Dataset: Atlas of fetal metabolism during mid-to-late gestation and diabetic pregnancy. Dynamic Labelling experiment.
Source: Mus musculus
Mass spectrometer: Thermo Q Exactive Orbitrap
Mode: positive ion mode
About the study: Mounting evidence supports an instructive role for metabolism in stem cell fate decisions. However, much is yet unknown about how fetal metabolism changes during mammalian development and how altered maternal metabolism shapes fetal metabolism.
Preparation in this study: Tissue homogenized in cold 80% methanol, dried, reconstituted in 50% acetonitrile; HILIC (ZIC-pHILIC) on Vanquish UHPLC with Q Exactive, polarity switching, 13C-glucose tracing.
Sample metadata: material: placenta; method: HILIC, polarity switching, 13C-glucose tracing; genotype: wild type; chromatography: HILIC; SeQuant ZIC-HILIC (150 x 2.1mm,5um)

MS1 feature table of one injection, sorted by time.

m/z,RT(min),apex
118.0905,13.66,4.0e3
293.9335,13.72,9.5e3
218.9360,13.72,8.3e3
81.0259,13.72,3.8e3
227.2004,13.72,3.8e3
172.1098,13.72,3.2e3
89.1077,13.78,6.7e4
352.9205,13.78,2.3e4
351.9365,13.78,1.8e4
452.8795,13.78,1.7e4
375.9363,13.78,1.4e4
378.8995,13.78,1.3e4
174.0007,13.78,1.2e4
364.8648,13.78,4.5e3
317.9332,13.78,4.0e3
278.2016,13.78,3.7e3
194.1367,13.78,3.4e3
150.0912,13.78,3.0e3
144.9273,13.84,5.0e4
233.9671,13.84,2.5e4
257.9671,13.84,1.3e4
273.9594,13.84,9.4e3
119.0856,13.84,7.7e3
155.9901,13.84,5.6e3
250.9936,13.84,4.3e3
186.1488,13.84,4.2e3
186.1851,13.84,3.7e3
412.8878,13.84,3.6e3
175.1479,13.84,3.3e3
212.0733,13.89,4.9e3
227.1022,13.89,4.9e3
188.1281,13.89,4.8e3
338.8691,13.89,3.8e3
206.0667,13.89,3.2e3
257.1797,13.89,3.2e3
392.2862,13.89,3.2e3
423.1813,13.89,2.6e3
132.0767,13.95,6.0e4
130.0498,13.95,2.4e4
147.0762,13.95,2.0e4
126.0219,13.95,1.4e4
115.9642,13.95,1.0e4
113.9638,13.95,6.4e3
155.1176,13.95,3.1e3
203.0524,14.01,6.1e3
212.1142,14.01,5.3e3
105.0701,14.01,3.4e3
89.1077,14.06,6.9e4
236.0809,14.06,4.3e3
228.0061,14.06,4.0e3
195.1378,14.06,3.9e3
145.0970,14.06,3.4e3
198.0007,14.12,1.8e4
112.0759,14.12,8.7e3
243.9360,14.12,4.2e3
251.9776,14.12,4.2e3
88.0761,14.18,1.0e5
197.0168,14.18,1.3e4
79.0194,14.18,9.1e3
119.0855,14.18,7.6e3
390.8761,14.18,5.9e3
118.0686,14.18,3.5e3
585.9889,14.18,3.4e3
232.1174,14.18,3.3e3
151.0752,14.18,3.0e3
113.1187,14.18,2.9e3
170.1285,14.18,2.5e3
140.9589,14.23,8.5e3
137.0247,14.23,3.5e3
542.8140,14.23,3.5e3
275.9429,14.23,2.4e3
297.9595,14.29,1.3e4
300.8843,14.29,6.9e3
160.9012,14.29,5.5e3
90.1111,14.29,5.4e3
133.1011,14.29,3.8e3
214.1794,14.29,3.5e3
212.1176,14.29,3.3e3
283.1743,14.29,3.3e3
374.9024,14.34,4.4e4
274.9435,14.34,2.6e4
244.9321,14.34,1.4e4
119.0854,14.34,7.4e3
92.0710,14.34,3.3e3
130.0321,14.34,3.2e3
116.0819,14.40,5.9e3
426.8394,14.40,4.4e3
234.0890,14.40,3.5e3
156.9905,14.46,1.1e4
422.8645,14.46,8.5e3
215.0765,14.46,7.8e3
256.9329,14.46,7.6e3
110.0967,14.46,6.7e3
115.1231,14.46,5.9e3
212.1273,14.46,5.5e3
326.8804,14.46,5.0e3
322.8661,14.46,3.6e3
178.9559,14.46,2.7e3
438.8402,14.51,1.3e4
378.8736,14.51,9.7e3
404.8577,14.51,6.7e3
212.0639,14.51,4.1e3
151.0864,14.51,3.4e3
164.9298,14.56,3.7e4
196.9668,14.56,9.4e3
242.9067,14.56,7.3e3
344.8912,14.56,7.2e3
219.9826,14.56,7.0e3
460.8218,14.56,6.7e3
164.9203,14.56,5.6e3
141.1384,14.56,5.5e3
264.8886,14.56,4.1e3
209.0597,14.56,3.4e3
544.8043,14.56,3.3e3
210.1852,14.56,3.1e3
129.0909,14.56,3.0e3
163.0388,14.56,3.0e3
296.9254,14.62,2.9e4
266.9140,14.62,1.4e4
360.8633,14.62,8.3e3
366.8713,14.62,7.5e3
444.8472,14.62,6.2e3
265.9177,14.62,4.5e3
206.0667,14.62,3.7e3
186.9117,14.67,2.8e4
202.9333,14.67,1.0e4
400.8558,14.67,9.2e3
466.8281,14.67,4.9e3
78.9562,14.67,4.2e3
185.1171,14.67,3.8e3
130.1226,14.67,3.5e3
89.1077,14.73,9.7e4
226.9040,14.73,2.3e4
218.9484,14.73,2.0e4
300.8967,14.73,1.2e4
362.8969,14.73,9.9e3
422.8379,14.73,5.3e3
578.7999,14.73,4.5e3
240.9179,14.73,4.3e3
204.9223,14.73,4.0e3
296.0508,14.78,1.8e4
357.9888,14.78,1.5e4
317.9963,14.78,1.4e4
423.9601,14.78,8.6e3
322.8786,14.78,8.2e3
402.0149,14.78,8.0e3
488.8093,14.78,5.9e3
550.8114,14.78,5.5e3
572.7909,14.78,5.4e3
153.1272,14.78,4.8e3
288.8959,14.78,4.3e3
472.8345,14.78,4.2e3
93.0702,14.78,3.5e3
240.1223,14.78,3.4e3
250.8913,14.84,3.4e4
362.0223,14.84,1.5e4
266.8964,14.84,1.5e4
146.1650,14.84,8.1e3
507.9787,14.84,6.0e3
262.9121,14.84,5.7e3
463.9524,14.84,5.3e3
418.8554,14.84,3.9e3
255.0686,14.84,3.7e3
551.9683,14.84,3.4e3
290.8835,14.89,3.5e4
146.9254,14.89,8.9e3
573.9501,14.89,6.2e3
332.1611,14.89,4.5e3
494.8145,14.89,4.3e3
600.7800,14.89,4.2e3
613.9426,14.89,4.0e3
440.8373,14.89,3.5e3
128.9583,14.95,1.1e4
467.9864,14.95,8.8e3
240.9300,14.95,8.1e3
404.4338,14.95,7.3e3
388.8508,14.95,6.0e3
168.1381,14.95,4.8e3
346.8948,14.95,4.6e3
97.0400,14.95,4.4e3
569.9160,14.95,4.3e3
594.7736,14.95,4.2e3
168.1017,14.95,2.9e3
356.8551,15.00,2.4e4
608.7751,15.00,7.1e3
529.9239,15.00,6.6e3
546.8012,15.00,4.6e3
478.8380,15.00,4.1e3
714.7655,15.00,4.1e3
460.8397,15.00,3.4e3
212.0811,15.05,1.3e4
502.8116,15.05,1.2e4
272.9145,15.05,6.0e3
584.8019,15.05,5.2e3
284.9199,15.05,4.8e3
488.4157,15.05,4.3e3
462.8190,15.11,1.6e4
96.0448,15.11,3.8e3
396.8477,15.16,1.9e4
398.8396,15.16,8.8e3
119.0856,15.16,8.6e3
412.8683,15.16,5.2e3
91.0951,15.16,2.9e3
88.0761,15.22,1.1e5
180.9637,15.22,2.8e4
79.0243,15.22,1.1e4
588.7853,15.22,5.0e3
608.8010,15.22,4.7e3
206.9430,15.22,4.3e3
200.1642,15.22,3.9e3
286.9276,15.27,1.7e4
332.8680,15.27,1.5e4
112.1163,15.27,9.1e3
352.8992,15.27,6.9e3
674.7472,15.27,6.5e3
393.4428,15.27,6.3e3
316.9044,15.27,6.2e3
446.4250,15.27,6.2e3
482.8213,15.27,5.6e3
610.7676,15.27,5.3e3
418.8706,15.27,4.6e3
292.8754,15.33,8.6e3
690.7647,15.33,6.1e3
438.8320,15.33,5.7e3
484.8945,15.33,3.9e3
484.8408,15.38,5.4e3
81.0259,15.38,3.7e3
159.0762,15.38,3.6e3
835.7553,15.44,1.2e4
73.0847,15.44,1.2e4
539.8455,15.44,8.9e3
128.9581,15.49,3.7e4
435.8544,15.49,2.3e4
625.8007,15.49,1.9e4
634.8190,15.49,1.6e4
128.9442,15.49,1.6e4
420.8660,15.49,1.5e4
793.7653,15.49,1.5e4
866.7570,15.49,1.3e4
815.7464,15.49,1.2e4
665.8185,15.49,1.1e4
773.7559,15.49,1.1e4
932.7012,15.49,1.1e4
678.7664,15.49,1.1e4
897.7555,15.49,9.0e3
731.7614,15.49,7.7e3
447.3468,15.49,6.9e3
930.7282,15.49,5.8e3
424.8634,15.55,9.4e4
318.8994,15.55,9.4e4
592.8013,15.55,9.3e4
614.8097,15.55,8.0e4
208.9382,15.55,7.9e4
636.7918,15.55,6.5e4
166.9747,15.55,5.3e4
252.9278,15.55,5.0e4
720.7737,15.55,4.7e4
764.7372,15.55,4.5e4
676.8098,15.55,4.5e4
804.7569,15.55,4.1e4
316.1876,15.55,3.7e4
782.7742,15.55,3.5e4
296.9174,15.55,3.5e4
314.9020,15.55,3.5e4
570.8460,15.55,3.4e4
140.9713,15.55,3.3e4
486.8631,15.55,3.0e4
826.7376,15.55,3.0e4
667.7918,15.55,2.7e4
603.8191,15.55,2.4e4
252.0246,15.55,2.4e4
656.8006,15.55,2.4e4
358.8916,15.55,2.4e4
906.7745,15.55,2.2e4
760.7922,15.55,2.1e4
194.1148,15.55,2.0e4
709.7827,15.55,2.0e4
645.8098,15.55,1.9e4
464.8818,15.55,1.8e4
711.7547,15.55,1.8e4
813.7739,15.55,1.7e4
844.7746,15.55,1.7e4
762.7646,15.55,1.6e4
256.0583,15.55,1.6e4
625.7841,15.55,1.6e4
751.7733,15.55,1.6e4
550.8364,15.55,1.5e4
477.8453,15.55,1.5e4
954.6841,15.55,1.5e4
700.7651,15.55,1.3e4
855.7651,15.55,1.3e4
718.8016,15.55,1.2e4
393.8635,15.55,1.2e4
888.7387,15.55,1.2e4
716.8279,15.55,1.1e4
802.7818,15.55,1.0e4
466.8555,15.55,9.8e3
950.7372,15.55,9.5e3
866.7253,15.55,9.0e3
784.7422,15.55,9.0e3
623.8276,15.55,8.7e3
615.3108,15.55,8.6e3
753.7457,15.55,8.5e3
398.8843,15.55,8.2e3
216.0661,15.55,7.3e3
846.7466,15.55,6.9e3
749.8008,15.55,6.8e3
250.1774,15.55,6.6e3
875.7723,15.55,6.5e3
162.9532,15.55,6.1e3
234.0712,15.55,5.6e3
833.7833,15.55,5.1e3
497.8543,15.55,4.8e3
976.6672,15.55,4.7e3
332.1845,15.55,3.7e3
658.7734,15.60,1.1e5
530.8276,15.60,8.4e4
402.8816,15.60,7.3e4
592.8275,15.60,6.9e4
128.9493,15.60,6.8e4
508.8459,15.60,6.4e4
541.8185,15.60,5.8e4
698.7915,15.60,5.5e4
698.7643,15.60,4.3e4
405.1986,15.60,4.3e4
605.7913,15.60,3.9e4
499.8270,15.60,3.9e4
466.8409,15.60,3.8e4
654.8280,15.60,3.0e4
583.8098,15.60,3.0e4
742.7553,15.60,3.0e4
519.8380,15.60,2.7e4
561.8276,15.60,2.3e4
822.7920,15.60,1.9e4
928.7570,15.60,1.8e4
729.7916,15.60,1.7e4
687.8009,15.60,1.7e4
738.8105,15.60,1.6e4
771.7835,15.60,1.5e4
870.7008,15.60,1.4e4
632.8458,15.60,1.4e4
740.7829,15.60,1.4e4
848.7196,15.60,1.3e4
413.8590,15.60,1.3e4
354.8944,15.60,1.3e4
234.9123,15.60,1.3e4
824.7644,15.60,1.2e4
581.8371,15.60,1.2e4
689.7740,15.60,1.2e4
910.7215,15.60,1.2e4
548.8633,15.60,1.1e4
572.8027,15.60,1.1e4
707.8101,15.60,1.1e4
877.7465,15.60,1.1e4
647.7817,15.60,9.7e3
375.1882,15.60,9.7e3
800.8090,15.60,8.8e3
968.7746,15.60,8.8e3
795.7368,15.60,8.3e3
908.7448,15.60,8.1e3
837.7263,15.60,8.0e3
822.7411,15.60,8.0e3
990.7550,15.60,8.0e3
890.7083,15.60,7.7e3
884.7915,15.60,7.3e3
542.3200,15.60,7.2e3
886.7642,15.60,7.2e3
791.7923,15.60,6.4e3
380.8990,15.60,5.0e3
209.0596,15.60,3.6e3
286.2734,15.60,3.1e3
84.9116,15.67,5.4e4
86.9091,15.72,3.1e4
228.0061,15.72,1.3e4
549.8051,15.72,9.2e3
235.1690,15.72,3.8e3
356.8552,15.78,1.1e5
396.8477,15.78,8.3e4
462.8191,15.78,6.9e4
184.9197,15.78,5.8e4
146.9254,15.78,4.9e4
322.8314,15.84,8.9e4
200.8935,15.84,5.7e4
132.9048,15.84,2.2e4
153.0656,15.84,3.0e3
598.6522,15.89,8.0e3
216.8675,15.95,9.0e4
78.9562,15.95,6.9e4
356.7771,15.95,2.7e4
438.7228,15.95,1.7e4
260.8571,15.95,9.2e3
460.7688,15.95,8.0e3
758.5739,15.95,7.5e3
250.0639,15.95,7.3e3
212.1274,15.95,3.1e3
370.7530,16.01,7.9e4
316.7848,16.01,7.8e4
198.9225,16.01,7.4e4
354.7791,16.01,6.9e4
180.8713,16.01,5.6e4
